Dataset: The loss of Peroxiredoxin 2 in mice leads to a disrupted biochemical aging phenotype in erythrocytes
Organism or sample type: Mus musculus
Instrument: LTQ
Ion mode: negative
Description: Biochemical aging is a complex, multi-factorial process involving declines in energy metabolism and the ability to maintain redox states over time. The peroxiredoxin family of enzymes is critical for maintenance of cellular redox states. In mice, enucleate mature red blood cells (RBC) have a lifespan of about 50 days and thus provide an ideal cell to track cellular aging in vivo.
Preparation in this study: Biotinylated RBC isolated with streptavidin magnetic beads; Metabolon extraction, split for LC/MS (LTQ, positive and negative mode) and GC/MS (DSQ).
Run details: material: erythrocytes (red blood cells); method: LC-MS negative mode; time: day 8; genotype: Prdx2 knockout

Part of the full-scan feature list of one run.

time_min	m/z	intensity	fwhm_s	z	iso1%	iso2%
4.78	440.5	4.6e3	44	-	-	-
4.78	252.1	2.9e3	3	-	-	-
4.78	387.7	1.5e3	8	-	-	-
4.78	303.0	1.4e3	2	-	-	-
4.78	343.3	1.3e3	9	-	-	-
4.78	349.0	1.3e3	4	-	-	-
4.78	341.2	1.3e3	7	-	-	-
4.78	488.3	1.0e3	3	-	-	-
4.78	450.1	1.0e3	2	-	-	-
4.78	498.5	1.0e3	6	-	-	-
4.79	296.3	1.9e3	2	-	-	-
4.79	310.2	1.9e3	2	-	-	-
4.79	342.5	1.3e3	3	-	-	-
4.79	672.6	9.4e2	4	-	-	-
4.79	613.1	9.0e2	5	-	-	-
4.80	365.2	2.8e3	2	-	-	-
4.80	273.0	2.4e3	4	-	-	-
4.80	395.7	2.1e3	3	-	-	-
4.80	476.6	1.9e3	3	-	-	-
4.80	398.6	1.8e3	10	-	-	-
4.80	493.3	1.4e3	5	-	-	-
4.80	433.8	1.4e3	4	-	-	-
4.80	414.5	1.3e3	5	-	-	-
4.80	468.7	1.2e3	8	-	-	-
4.80	385.8	1.1e3	5	-	-	-
4.80	409.8	1.1e3	7	-	-	-
4.80	349.8	1.1e3	3	-	-	-
4.80	586.4	1.1e3	4	-	-	-
4.80	497.3	1.1e3	15	-	-	-
4.80	389.0	1.0e3	3	-	-	-
4.80	425.7	6.0e3	4	1	26	-
4.80	439.3	2.1e3	4	-	-	-
4.80	565.4	1.2e3	4	-	-	-
4.80	458.5	1.0e3	6	-	-	-
4.80	446.7	9.8e2	5	-	-	-
4.81	228.2	4.0e3	5	-	-	-
4.81	439.9	2.9e3	8	-	-	-
4.81	436.9	2.3e3	4	-	-	-
4.81	524.4	2.2e3	5	-	-	-
4.81	303.7	2.2e3	5	-	-	-
